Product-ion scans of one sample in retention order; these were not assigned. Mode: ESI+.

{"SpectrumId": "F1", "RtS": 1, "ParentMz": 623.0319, "masses": [623.0328,540.0052,477.9861,558.0159,393.9650,475.9901,455.9834,413.9716,415.9673,331.9447,541.0078,351.9510,289.9326,457.9788,269.9251,478.9865,291.9269,353.9485], "heights": [100.0,91.4,37.6,32.4,22.9,21.2,20.9,14.5,14.4,11.4,10.5,9.6,7.6,6.6,4.9,4.4,4.4,4.3]}

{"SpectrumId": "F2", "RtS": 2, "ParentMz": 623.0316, "masses": [623.0318,540.0045,477.9858,558.0158,475.9899,393.9644,455.9828,413.9715,415.9690,331.9449,541.0084,351.9521,457.9784,289.9313,373.9565,353.9475,287.9363,269.9236], "heights": [100.0,96.7,37.0,30.9,22.4,20.6,19.1,13.6,12.6,11.7,10.1,8.2,7.1,6.7,5.1,4.9,4.9,4.7]}

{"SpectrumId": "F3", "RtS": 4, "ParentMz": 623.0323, "masses": [623.0318,540.0046,477.9856,558.0163,393.9644,475.9910,455.9832,413.9716,415.9665,331.9449,541.0077,351.9521,289.9312,457.9781,353.9464,395.9598,287.9354,125.9655], "heights": [100.0,93.5,36.1,31.5,24.1,20.6,18.1,13.4,12.4,11.0,9.4,8.2,7.0,5.7,4.5,4.4,4.4,4.3]}

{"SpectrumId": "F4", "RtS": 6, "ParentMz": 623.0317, "masses": [623.0319,540.0043,477.9866,558.0151,393.9642,475.9907,455.9828,413.9714,415.9663,331.9441,541.0078,351.9512,289.9321,457.9786,353.9475,291.9268,287.9356,333.9414], "heights": [100.0,91.8,33.5,28.0,20.7,20.5,17.2,13.2,11.9,9.6,8.5,7.6,6.6,5.8,4.8,4.5,3.8,3.7]}

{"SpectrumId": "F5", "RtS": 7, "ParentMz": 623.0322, "masses": [623.0323,540.0045,477.9859,558.0147,455.9830,393.9640,475.9901,415.9666,331.9451,413.9715,541.0069,351.9529,289.9315,457.9811,373.9571,353.9474,269.9246,287.9364], "heights": [100.0,95.7,33.6,29.2,20.9,20.6,19.5,13.8,13.5,13.1,10.4,8.2,7.4,6.6,5.3,5.0,4.4,4.2]}

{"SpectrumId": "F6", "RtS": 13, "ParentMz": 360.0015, "masses": [201.1049,241.0437,223.0296,144.0797,203.1202,217.1381,240.9856,86.0649,104.0783,202.1086,203.0222,136.0379,262.0480,317.0235,166.0649,176.1081,145.0265,146.0613], "heights": [100.0,44.9,27.7,25.2,19.4,18.9,17.2,16.4,16.4,15.7,14.6,13.0,13.0,12.8,12.7,12.4,12.1,10.8]}

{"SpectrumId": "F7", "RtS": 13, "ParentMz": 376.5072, "masses": [217.1372,218.1407,215.1230,160.1114,201.1053,190.0336,86.0650,176.1093,192.1046,112.0591,203.1192,258.9986,241.0402,206.0243,249.0291,242.0402,273.1155,104.0784], "heights": [100.0,28.9,24.6,22.2,17.5,16.1,14.8,13.3,12.8,11.1,10.5,9.9,9.5,9.0,8.5,8.3,7.1,7.0]}

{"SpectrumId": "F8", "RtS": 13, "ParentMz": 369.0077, "masses": [176.0366,194.0486,187.0876,190.0322,201.1059,208.0266,206.0292,177.0366,104.0781,255.0593,184.0469,254.0433,195.0495,203.1165,217.1385,168.0477,173.0078,223.0171], "heights": [100.0,58.4,28.7,12.1,8.2,7.4,6.8,6.1,6.0,6.0,5.2,5.2,4.9,4.7,4.7,4.6,4.5,4.3]}

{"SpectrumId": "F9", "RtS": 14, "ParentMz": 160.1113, "masses": [160.1113,158.0954,101.0307,98.0496,97.0459,142.0620,128.0448,86.0284,84.0486,59.0141,58.0290,102.0268,60.0454,103.0096,102.0616,70.0310,133.0084], "heights": [100.0,86.2,59.2,33.1,22.0,9.7,7.8,7.4,7.2,6.8,6.4,5.4,5.0,4.6,3.9,3.6,3.6]}

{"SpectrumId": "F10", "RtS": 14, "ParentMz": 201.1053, "masses": [201.1053,157.1117,155.0957,109.0481,110.0560,116.0432,199.1341,139.0630,81.9968,114.0279,70.0308,88.0080,142.0259,168.1176,142.0620,111.0629,199.0897,137.0466], "heights": [100.0,14.1,13.5,6.4,6.0,5.1,4.3,4.2,3.6,3.5,3.2,2.4,2.2,2.1,2.1,1.9,1.8,1.8]}

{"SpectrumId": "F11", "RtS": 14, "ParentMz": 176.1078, "masses": [176.1075,116.0801,174.0916,117.0286,174.1283,102.0628,84.9969,132.0564,142.0639,60.0461,99.0134,73.0322,72.0472,88.9922,160.0522,70.9796,71.0148,117.0837], "heights": [100.0,42.2,38.3,17.7,17.1,15.7,8.4,5.0,4.8,4.2,3.8,3.5,3.4,3.1,2.7,2.7,2.4,2.0]}

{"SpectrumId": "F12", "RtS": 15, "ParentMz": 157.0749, "masses": [97.0464,109.0480,110.0555,157.0749,155.0590,95.0306,114.0276,116.0433,98.0497], "heights": [100.0,33.2,20.7,13.2,11.8,8.0,7.1,4.8,4.5]}

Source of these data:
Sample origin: Moorena bouillonii
MS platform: impact HD
Setting: Solomon Islands
Shrimp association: shrimp
Material: cyanobacterial biomass
Extract: dichloromethane-methanol (2:1)
Title: Moorena bouillonii extracts
MassIVE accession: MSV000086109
